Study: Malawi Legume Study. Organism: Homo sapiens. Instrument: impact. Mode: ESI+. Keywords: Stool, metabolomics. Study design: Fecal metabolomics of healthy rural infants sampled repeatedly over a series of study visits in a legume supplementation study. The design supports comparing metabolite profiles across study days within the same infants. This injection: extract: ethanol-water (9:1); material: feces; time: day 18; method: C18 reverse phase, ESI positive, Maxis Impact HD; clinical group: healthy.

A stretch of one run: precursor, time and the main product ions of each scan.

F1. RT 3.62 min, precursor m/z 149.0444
(95.049 6%)
(98.987 6%)
(105.033 100%)
(113.963 7%)
(126.999 9%)
(144.980 7%)

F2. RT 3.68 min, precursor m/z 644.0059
(149.061 8%)
(193.083 6%)
(227.929 4%)
(230.930 5%)
(272.165 5%)
(273.952 4%)
(326.039 5%)
(329.155 5%)
(332.147 5%)
(337.101 8%)
(365.132 12%)
(412.190 5%)
(426.192 6%)
(447.985 5%)
(464.961 5%)
(489.765 7%)
(495.290 5%)
(520.449 5%)
(527.268 5%)
(539.089 5%)
(562.262 6%)
(568.083 7%)
(571.898 7%)
(572.808 5%)
(608.520 5%)
(641.388 5%)
(642.007 6%)
(644.012 100%)

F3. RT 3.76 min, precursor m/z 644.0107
(115.076 9%)
(140.911 9%)
(155.054 12%)
(169.166 10%)
(208.099 7%)
(243.995 13%)
(248.977 8%)
(282.087 9%)
(315.817 8%)
(328.119 9%)
(329.179 9%)
(333.951 8%)
(337.105 9%)
(339.142 8%)
(343.128 8%)
(352.227 8%)
(377.072 9%)
(383.059 11%)
(391.219 9%)
(393.184 8%)
(407.073 10%)
(454.124 11%)
(559.181 8%)
(562.331 11%)
(630.897 10%)
(641.026 11%)
(641.388 11%)
(644.008 100%)

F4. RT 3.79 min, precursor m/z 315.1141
(105.034 13%)
(149.060 100%)
(150.062 13%)

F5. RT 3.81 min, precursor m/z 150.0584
(105.035 100%)
(122.024 18%)
(131.974 17%)
(137.041 12%)
(139.969 15%)
(146.993 13%)

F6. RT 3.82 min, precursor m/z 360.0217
(95.084 8%)
(105.033 31%)
(126.854 5%)
(163.075 100%)
(164.053 9%)
(164.077 5%)
(217.126 7%)
(220.967 6%)
(228.057 7%)
(232.063 7%)
(239.028 6%)
(239.099 11%)
(246.925 7%)
(249.171 6%)
(257.029 6%)
(261.067 6%)
(265.253 6%)
(267.934 5%)
(277.073 7%)
(281.042 5%)
(284.110 6%)
(287.894 7%)
(289.048 8%)
(304.087 5%)
(324.975 7%)
(332.177 9%)
(347.999 6%)

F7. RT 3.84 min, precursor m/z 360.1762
(89.063 12%)
(105.034 35%)
(107.034 10%)
(140.978 8%)
(141.003 10%)
(158.994 9%)
(163.075 100%)
(164.078 6%)
(167.050 11%)
(179.008 11%)
(180.023 7%)
(202.001 7%)
(204.989 6%)
(208.971 8%)
(215.910 9%)
(228.982 15%)
(251.017 6%)
(274.995 5%)
(287.005 10%)
(292.921 9%)
(298.998 6%)
(313.958 5%)
(322.991 8%)
(327.074 8%)
(328.869 10%)
(337.008 9%)
(340.900 5%)
(355.933 7%)

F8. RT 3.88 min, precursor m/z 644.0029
(84.081 9%)
(149.061 21%)
(190.120 9%)
(193.072 9%)
(193.117 14%)
(233.120 10%)
(279.013 8%)
(280.095 9%)
(297.974 12%)
(300.023 9%)
(315.124 9%)
(316.939 8%)
(327.185 8%)
(337.110 15%)
(367.967 9%)
(400.159 9%)
(428.770 8%)
(475.799 9%)
(477.509 9%)
(510.273 10%)
(537.131 9%)
(575.445 15%)
(576.093 8%)
(601.107 9%)
(621.548 8%)
(622.052 12%)
(641.011 16%)
(644.010 100%)

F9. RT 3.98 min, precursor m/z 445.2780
(82.947 6%)
(117.092 9%)
(125.062 7%)
(152.105 7%)
(187.110 7%)
(227.112 7%)
(231.125 6%)
(233.971 9%)
(238.962 8%)
(248.989 8%)
(250.147 6%)
(254.970 7%)
(271.054 7%)
(308.079 7%)
(318.092 9%)
(327.049 8%)
(337.116 7%)
(383.022 10%)
(403.013 7%)
(407.050 8%)
(410.381 7%)
(412.841 8%)
(416.102 8%)
(418.195 8%)
(442.213 9%)
(443.085 7%)
(443.261 10%)
(445.275 100%)

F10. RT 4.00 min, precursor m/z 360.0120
(95.088 6%)
(105.033 23%)
(117.038 7%)
(123.000 8%)
(134.109 7%)
(138.008 5%)
(149.058 5%)
(150.059 5%)
(160.048 5%)
(163.073 100%)
(174.896 4%)
(176.076 5%)
(186.923 7%)
(195.077 6%)
(195.228 6%)
(198.082 4%)
(205.010 5%)
(283.107 7%)
(286.138 6%)
(298.953 5%)
(311.005 8%)
(315.132 6%)
(323.196 5%)
(324.051 6%)
(328.102 5%)
(337.180 4%)
(337.218 4%)
(358.261 14%)

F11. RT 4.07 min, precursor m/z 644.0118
(87.044 6%)
(89.058 9%)
(111.072 6%)
(133.086 10%)
(149.059 7%)
(151.017 7%)
(177.113 10%)
(191.052 6%)
(213.076 5%)
(232.127 7%)
(256.163 5%)
(257.171 6%)
(285.130 7%)
(310.011 6%)
(322.178 6%)
(327.148 7%)
(331.078 6%)
(337.104 7%)
(455.862 6%)
(464.259 5%)
(498.567 5%)
(516.942 5%)
(598.003 5%)
(633.129 7%)
(640.323 6%)
(640.978 6%)
(641.016 5%)
(644.008 100%)

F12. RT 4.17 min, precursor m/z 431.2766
(105.033 9%)
(116.002 9%)
(118.085 7%)
(121.103 10%)
(129.107 9%)
(159.103 10%)
(166.128 7%)
(215.913 11%)
(227.123 7%)
(228.061 9%)
(237.169 9%)
(247.132 10%)
(267.179 17%)
(277.205 8%)
(287.107 7%)
(337.211 9%)
(342.999 12%)
(348.142 11%)
(372.990 8%)
(382.917 7%)
(393.982 10%)
(401.183 7%)
(407.040 14%)
(409.653 9%)
(416.028 7%)
(429.253 7%)
(429.300 7%)
(431.273 100%)

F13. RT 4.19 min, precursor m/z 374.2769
(97.059 6%)
(119.083 9%)
(129.065 9%)
(145.081 12%)
(145.101 18%)
(149.059 16%)
(159.113 12%)
(161.131 19%)
(170.103 6%)
(173.135 6%)
(173.179 6%)
(185.128 10%)
(187.143 8%)
(227.185 7%)
(229.155 8%)
(247.169 38%)
(249.176 8%)
(250.298 8%)
(254.197 8%)
(261.184 14%)
(309.253 10%)
(329.727 7%)
(337.250 12%)
(338.252 7%)
(347.999 7%)
(355.261 100%)
(356.265 30%)
(374.279 34%)

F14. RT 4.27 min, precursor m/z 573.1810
(80.055 16%)
(87.042 17%)
(89.060 100%)
(102.068 34%)
(113.059 8%)
(123.070 7%)
(124.080 35%)
(131.066 8%)
(133.085 90%)
(140.106 6%)
(144.074 13%)
(146.094 14%)
(155.097 18%)
(166.090 25%)
(168.106 12%)
(177.112 43%)
(188.103 26%)
(199.127 19%)
(210.117 9%)
(221.136 20%)
(232.140 10%)
(243.148 11%)
(265.162 6%)
(327.201 7%)
(331.169 7%)
(335.870 6%)
(337.109 8%)
(415.258 8%)

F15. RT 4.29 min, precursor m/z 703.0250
(80.054 24%)
(87.046 13%)
(89.060 100%)
(102.068 20%)
(111.076 17%)
(124.080 81%)
(131.070 21%)
(133.088 94%)
(146.094 55%)
(155.101 17%)
(159.008 16%)
(164.102 16%)
(166.083 14%)
(175.097 14%)
(177.110 71%)
(178.115 14%)
(188.096 19%)
(210.110 18%)
(221.138 28%)
(232.136 16%)
(243.149 25%)
(265.169 33%)
(365.143 17%)
(391.210 14%)
(401.488 21%)
(430.057 14%)
(644.012 16%)
(679.759 17%)

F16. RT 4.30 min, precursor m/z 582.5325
(80.055 34%)
(87.045 38%)
(89.060 100%)
(102.069 19%)
(124.080 57%)
(131.068 11%)
(133.087 67%)
(134.070 7%)
(144.077 10%)
(146.093 16%)
(155.096 17%)
(163.028 7%)
(168.107 20%)
(177.108 23%)
(199.114 15%)
(221.102 6%)
(221.135 18%)
(232.138 7%)
(265.159 11%)
(280.188 6%)
(301.856 9%)
(303.919 6%)
(352.194 6%)
(358.163 6%)
(372.235 6%)
(503.653 6%)
(558.014 6%)
(563.323 6%)

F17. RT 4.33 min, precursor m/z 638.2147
(80.055 22%)
(89.060 92%)
(102.070 16%)
(117.091 10%)
(124.080 27%)
(133.086 100%)
(134.091 10%)
(144.077 19%)
(146.093 44%)
(155.098 23%)
(168.105 27%)
(177.110 49%)
(188.104 16%)
(190.121 22%)
(199.122 10%)
(201.112 9%)
(207.055 8%)
(210.118 18%)
(219.124 8%)
(221.136 24%)
(232.150 8%)
(235.797 9%)
(265.159 9%)
(276.160 11%)
(298.167 10%)
(327.203 8%)
(393.198 8%)
(635.673 8%)

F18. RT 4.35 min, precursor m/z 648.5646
(89.060 8%)
(133.085 10%)
(155.099 4%)
(177.113 4%)
(337.105 100%)
(338.107 16%)

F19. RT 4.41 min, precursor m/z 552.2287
(130.087 11%)
(133.084 8%)
(164.105 9%)
(184.002 8%)
(190.119 8%)
(195.135 7%)
(212.082 11%)
(215.023 11%)
(224.057 8%)
(254.950 8%)
(271.028 11%)
(337.100 11%)
(395.230 16%)
(396.223 8%)
(399.077 10%)
(413.233 17%)
(414.238 17%)
(427.230 8%)
(431.242 17%)
(432.252 20%)
(441.087 9%)
(475.175 8%)
(493.190 17%)
(511.201 10%)
(512.260 8%)
(529.213 100%)
(530.215 15%)
(550.548 8%)

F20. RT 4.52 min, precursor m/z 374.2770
(145.100 7%)
(159.117 6%)
(185.132 4%)
(199.147 5%)
(213.163 7%)
(239.180 9%)
(245.152 9%)
(254.202 7%)
(337.253 7%)
(355.263 100%)
(356.266 31%)
(357.270 4%)
(374.277 9%)

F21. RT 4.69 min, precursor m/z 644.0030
(89.060 40%)
(90.983 66%)
(140.077 47%)
(149.057 100%)
(178.884 42%)
(198.940 42%)
(244.925 39%)
(250.950 40%)
(282.093 44%)
(288.975 39%)
(333.224 37%)
(337.073 39%)
(337.107 74%)
(408.988 50%)
(423.244 40%)
(427.720 42%)
(434.069 68%)
(451.143 44%)
(499.076 40%)
(506.478 47%)
(540.846 40%)
(543.272 55%)
(569.013 39%)
(578.998 50%)
(586.975 44%)
(597.784 48%)
(622.064 40%)
(625.059 45%)

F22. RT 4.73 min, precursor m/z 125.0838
(84.960 100%)
(85.077 33%)
(102.884 28%)
(108.041 54%)

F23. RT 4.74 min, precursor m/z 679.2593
(337.107 52%)
(338.106 12%)
(365.135 100%)
(366.108 6%)
(366.140 12%)

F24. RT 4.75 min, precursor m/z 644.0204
(142.945 5%)
(145.059 8%)
(149.061 6%)
(164.919 10%)
(172.991 6%)
(177.163 5%)
(197.048 6%)
(220.106 6%)
(236.085 6%)
(238.058 6%)
(259.105 5%)
(264.869 6%)
(330.905 6%)
(331.190 7%)
(333.205 6%)
(397.191 7%)
(439.732 7%)
(464.157 6%)
(485.716 6%)
(495.144 6%)
(572.982 6%)
(576.537 8%)
(583.270 5%)
(587.308 6%)
(601.297 6%)
(618.052 7%)
(641.005 14%)
(644.014 100%)

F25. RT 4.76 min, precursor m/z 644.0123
(107.086 9%)
(142.943 10%)
(158.997 6%)
(163.076 9%)
(197.006 10%)
(206.951 8%)
(234.056 12%)
(237.072 7%)
(268.999 7%)
(296.939 7%)
(318.993 10%)
(322.191 7%)
(327.085 9%)
(335.215 8%)
(371.244 11%)
(389.077 7%)
(434.067 7%)
(452.202 7%)
(467.514 8%)
(539.288 7%)
(543.061 8%)
(554.265 10%)
(568.325 10%)
(573.314 7%)
(578.005 7%)
(590.052 10%)
(601.207 7%)
(644.011 100%)

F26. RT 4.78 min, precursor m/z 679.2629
(337.103 42%)
(338.108 9%)
(365.135 100%)
(366.106 4%)
(366.139 25%)
(367.139 6%)

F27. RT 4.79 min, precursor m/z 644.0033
(87.042 8%)
(149.057 15%)
(161.039 8%)
(164.922 7%)
(181.020 8%)
(211.985 7%)
(231.156 7%)
(265.162 9%)
(279.005 6%)
(301.942 6%)
(303.978 7%)
(331.151 7%)
(337.107 12%)
(339.222 9%)
(383.152 7%)
(402.945 6%)
(407.963 6%)
(417.158 7%)
(420.391 6%)
(439.281 6%)
(525.999 7%)
(527.830 8%)
(556.841 7%)
(561.953 6%)
(575.666 6%)
(596.449 6%)
(642.010 6%)
(644.011 100%)

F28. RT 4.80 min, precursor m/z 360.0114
(85.030 5%)
(105.034 33%)
(119.119 7%)
(129.067 6%)
(149.061 5%)
(150.064 5%)
(159.009 5%)
(163.053 8%)
(163.075 100%)
(164.066 5%)
(165.085 10%)
(177.997 6%)
(179.073 7%)
(181.124 6%)
(184.120 7%)
(194.043 6%)
(228.867 4%)
(238.076 6%)
(260.951 8%)
(296.156 11%)
(303.224 8%)
(305.119 6%)
(313.978 5%)
(317.161 6%)
(317.971 6%)
(338.999 8%)
(342.090 7%)
(351.033 6%)

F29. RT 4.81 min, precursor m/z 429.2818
(97.103 7%)
(103.035 5%)
(122.065 8%)
(127.008 6%)
(159.011 8%)
(170.796 7%)
(178.007 7%)
(181.103 7%)
(204.981 6%)
(215.031 6%)
(224.157 6%)
(238.086 6%)
(241.200 7%)
(262.947 6%)
(283.086 10%)
(327.002 8%)
(329.213 8%)
(342.033 9%)
(343.178 10%)
(360.927 8%)
(364.015 6%)
(370.355 6%)
(381.010 6%)
(395.962 6%)
(396.034 6%)
(417.076 7%)
(427.102 14%)
(429.288 100%)

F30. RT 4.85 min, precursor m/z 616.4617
(117.090 38%)
(208.964 28%)
(212.914 33%)
(232.921 26%)
(233.172 22%)
(243.937 44%)
(245.937 72%)
(246.919 33%)
(247.932 66%)
(265.944 45%)
(267.938 23%)
(274.935 39%)
(285.948 23%)
(287.947 41%)
(288.927 22%)
(289.942 35%)
(290.924 41%)
(331.950 39%)
(351.962 35%)
(393.966 43%)
(413.978 49%)
(455.986 39%)
(475.998 28%)
(477.991 55%)
(540.002 100%)
(558.011 38%)
(599.444 25%)
(616.470 52%)

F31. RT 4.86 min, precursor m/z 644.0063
(117.089 5%)
(149.031 8%)
(172.066 6%)
(228.932 5%)
(247.030 6%)
(270.203 7%)
(285.065 11%)
(295.925 6%)
(316.232 7%)
(316.765 6%)
(321.027 7%)
(350.239 5%)
(365.126 5%)
(367.083 7%)
(382.865 5%)
(393.793 5%)
(400.122 7%)
(409.171 6%)
(415.275 8%)
(525.142 9%)
(551.206 8%)
(557.019 8%)
(581.003 6%)
(614.068 7%)
(637.955 5%)
(641.229 12%)
(641.293 7%)
(644.008 100%)

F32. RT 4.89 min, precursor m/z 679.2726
(91.083 4%)
(337.103 44%)
(338.113 7%)
(365.074 5%)
(365.135 100%)
(366.138 25%)

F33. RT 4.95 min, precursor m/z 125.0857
(84.961 100%)
(102.947 14%)
(102.971 23%)
(116.969 11%)
(120.984 13%)

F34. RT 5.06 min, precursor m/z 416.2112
(101.056 5%)
(119.085 100%)
(120.088 15%)
(135.079 12%)
(147.061 6%)
(159.118 5%)
(171.086 5%)
(293.210 5%)
(301.218 6%)
(317.051 5%)
(335.099 4%)

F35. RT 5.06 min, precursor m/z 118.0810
(94.945 100%)

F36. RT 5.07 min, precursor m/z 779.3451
(184.080 11%)
(185.014 7%)
(217.986 7%)
(239.112 11%)
(249.133 12%)
(259.132 8%)
(268.981 14%)
(321.027 7%)
(337.110 12%)
(365.096 8%)
(365.141 12%)
(376.963 7%)
(385.078 10%)
(409.060 9%)
(421.213 7%)
(437.191 100%)
(438.030 10%)
(438.197 29%)
(475.236 11%)
(484.165 7%)
(517.852 7%)
(551.014 10%)
(553.715 13%)
(564.458 9%)
(637.887 9%)
(639.112 7%)
(737.024 11%)
(757.998 10%)

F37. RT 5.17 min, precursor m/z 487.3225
(117.000 11%)
(129.022 9%)
(147.084 9%)
(173.137 13%)
(214.021 6%)
(215.031 10%)
(277.059 6%)
(283.107 8%)
(315.284 7%)
(321.092 8%)
(326.067 7%)
(333.134 7%)
(342.245 9%)
(357.276 13%)
(366.161 6%)
(395.915 9%)
(408.226 8%)
(411.190 13%)
(428.197 7%)
(429.206 9%)
(447.218 11%)
(448.228 18%)
(449.273 25%)
(457.981 8%)
(463.268 7%)
(464.208 8%)
(465.225 21%)
(487.323 100%)

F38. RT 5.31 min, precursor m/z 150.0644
(95.084 11%)
(105.031 100%)
(105.051 26%)
(106.037 56%)
(108.060 13%)
(128.018 15%)
(140.971 16%)
(143.106 11%)
(150.062 55%)

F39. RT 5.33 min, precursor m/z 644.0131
(97.063 6%)
(146.099 7%)
(149.059 6%)
(165.069 7%)
(211.035 6%)
(243.026 6%)
(280.178 6%)
(312.251 6%)
(315.118 10%)
(330.067 9%)
(331.033 6%)
(337.103 13%)
(340.985 6%)
(345.222 7%)
(354.200 8%)
(398.146 7%)
(406.776 6%)
(442.008 6%)
(472.953 6%)
(483.008 9%)
(509.204 6%)
(562.105 10%)
(594.932 6%)
(597.306 7%)
(602.012 8%)
(605.336 6%)
(619.056 8%)
(644.014 100%)

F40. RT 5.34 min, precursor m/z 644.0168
(86.097 38%)
(123.080 29%)
(149.059 50%)
(155.160 30%)
(221.782 30%)
(267.224 54%)
(291.170 29%)
(312.249 29%)
(337.102 100%)
(338.106 30%)
(347.013 35%)
(359.016 30%)
(359.246 38%)
(371.180 36%)
(372.104 33%)
(384.338 30%)
(411.200 30%)
(442.387 31%)
(458.949 30%)
(510.095 40%)
(518.959 30%)
(547.442 36%)
(558.311 32%)
(576.175 29%)
(580.198 33%)
(597.693 33%)
(641.295 29%)
(641.370 42%)

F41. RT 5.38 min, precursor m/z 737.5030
(184.070 11%)
(198.968 8%)
(239.098 8%)
(268.874 8%)
(269.069 10%)
(289.203 9%)
(307.001 8%)
(337.113 8%)
(344.024 8%)
(379.298 10%)
(387.990 8%)
(388.082 8%)
(418.793 11%)
(425.497 7%)
(500.070 8%)
(505.952 8%)
(534.231 7%)
(583.221 9%)
(590.272 10%)
(593.689 10%)
(679.464 7%)
(692.996 7%)
(706.040 8%)
(708.986 7%)
(713.054 7%)
(735.045 7%)
(735.470 7%)
(737.503 100%)

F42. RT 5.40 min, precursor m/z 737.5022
(117.087 1%)
(120.080 2%)
(125.001 1%)
(129.910 2%)
(165.990 2%)
(253.978 1%)
(259.087 1%)
(324.074 1%)
(338.104 3%)
(345.099 2%)
(365.135 2%)
(376.931 1%)
(395.044 2%)
(492.807 2%)
(563.837 1%)
(604.030 1%)
(618.882 2%)
(621.835 2%)
(624.985 1%)
(635.978 2%)
(636.621 1%)
(643.028 1%)
(678.682 2%)
(681.125 1%)
(722.838 2%)
(731.763 1%)
(733.539 3%)
(737.504 100%)

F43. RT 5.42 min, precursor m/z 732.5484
(117.091 22%)
(117.106 36%)
(127.036 23%)
(127.112 29%)
(173.110 24%)
(184.075 23%)
(233.191 33%)
(236.955 25%)
(278.909 23%)
(279.185 23%)
(287.025 30%)
(356.962 22%)
(381.157 26%)
(416.865 34%)
(461.106 28%)
(461.228 29%)
(461.841 33%)
(463.180 22%)
(466.832 27%)
(523.376 24%)
(557.021 30%)
(566.312 26%)
(585.038 33%)
(605.045 23%)
(693.013 28%)
(715.525 26%)
(717.538 48%)
(732.553 100%)

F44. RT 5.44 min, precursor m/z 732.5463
(117.090 100%)
(140.053 22%)
(161.128 23%)
(172.932 24%)
(175.000 38%)
(204.077 24%)
(233.175 52%)
(234.175 26%)
(238.915 20%)
(335.161 23%)
(389.248 23%)
(392.485 25%)
(397.056 23%)
(448.893 42%)
(451.953 36%)
(483.211 31%)
(523.374 25%)
(580.107 21%)
(592.986 22%)
(606.866 23%)
(607.118 29%)
(618.943 32%)
(664.975 29%)
(671.080 21%)
(687.557 32%)
(715.503 36%)
(716.533 34%)
(732.540 93%)

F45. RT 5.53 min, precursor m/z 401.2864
(115.969 2%)
(140.999 2%)
(151.984 4%)
(164.074 3%)
(168.019 3%)
(173.125 3%)
(193.975 3%)
(197.011 3%)
(197.153 3%)
(205.017 3%)
(215.992 3%)
(287.921 2%)
(292.169 3%)
(299.036 3%)
(342.100 3%)
(357.159 2%)
(358.987 3%)
(360.028 2%)
(371.075 2%)
(375.961 2%)
(376.996 6%)
(381.455 3%)
(382.023 2%)
(384.318 7%)
(391.017 2%)
(399.083 5%)
(399.307 22%)
(401.287 100%)

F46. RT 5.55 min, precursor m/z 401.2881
(105.034 3%)
(124.078 3%)
(133.963 3%)
(150.073 5%)
(151.982 4%)
(154.062 4%)
(199.083 11%)
(214.038 4%)
(222.152 3%)
(238.987 3%)
(261.154 5%)
(273.155 3%)
(315.987 4%)
(329.958 4%)
(332.989 3%)
(334.925 3%)
(342.687 4%)
(357.984 5%)
(358.015 4%)
(358.180 3%)
(368.005 3%)
(372.132 6%)
(378.004 3%)
(387.917 4%)
(399.050 4%)
(399.080 5%)
(399.306 17%)
(401.285 100%)

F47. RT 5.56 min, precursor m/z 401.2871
(104.043 5%)
(105.030 5%)
(106.036 6%)
(111.080 5%)
(133.969 7%)
(134.995 5%)
(150.056 5%)
(171.009 6%)
(171.131 6%)
(172.952 5%)
(180.055 7%)
(215.011 8%)
(240.135 7%)
(258.937 7%)
(269.136 6%)
(272.960 6%)
(279.953 7%)
(319.984 5%)
(345.993 5%)
(357.028 5%)
(358.009 5%)
(365.225 8%)
(370.986 7%)
(371.075 9%)
(378.005 5%)
(399.250 16%)
(399.302 23%)
(401.286 100%)

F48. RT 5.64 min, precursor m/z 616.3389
(164.959 38%)
(212.913 47%)
(243.940 37%)
(245.938 100%)
(247.935 34%)
(248.914 27%)
(269.936 24%)
(274.932 44%)
(285.950 34%)
(287.947 45%)
(289.944 45%)
(290.926 28%)
(291.945 24%)
(292.929 31%)
(311.948 34%)
(313.273 54%)
(329.957 25%)
(331.953 58%)
(352.943 34%)
(391.970 28%)
(393.966 57%)
(413.980 47%)
(415.969 31%)
(455.983 32%)
(476.001 57%)
(477.984 55%)
(540.003 53%)
(558.017 32%)

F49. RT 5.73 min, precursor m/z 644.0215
(131.088 8%)
(149.054 10%)
(165.085 10%)
(170.103 8%)
(190.951 12%)
(213.008 8%)
(260.910 9%)
(308.983 7%)
(309.047 11%)
(315.126 8%)
(331.181 13%)
(337.119 10%)
(338.111 8%)
(420.996 9%)
(430.911 10%)
(466.219 9%)
(497.142 9%)
(501.282 10%)
(504.842 8%)
(539.266 13%)
(540.981 8%)
(554.184 10%)
(557.281 15%)
(613.071 9%)
(640.813 8%)
(641.273 12%)
(642.022 10%)
(644.019 100%)

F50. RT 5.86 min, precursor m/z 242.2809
(84.081 8%)
(85.101 12%)
(123.115 6%)
(133.107 6%)
(149.974 5%)
(153.019 8%)
(161.082 4%)
(178.936 5%)
(199.105 7%)
(201.084 5%)
(204.090 5%)
(209.146 7%)
(236.010 4%)
(242.284 100%)

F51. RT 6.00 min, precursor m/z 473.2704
(85.028 9%)
(95.087 7%)
(120.967 11%)
(136.928 8%)
(138.071 10%)
(145.984 9%)
(149.057 6%)
(159.112 5%)
(164.009 6%)
(187.086 6%)
(189.058 7%)
(239.233 6%)
(276.917 8%)
(284.107 5%)
(313.272 19%)
(362.280 6%)
(407.225 7%)
(415.192 10%)
(421.975 6%)
(432.693 9%)
(433.163 8%)
(433.234 100%)
(433.405 6%)
(434.310 5%)
(443.170 5%)
(455.322 6%)
(470.323 7%)
(473.266 8%)
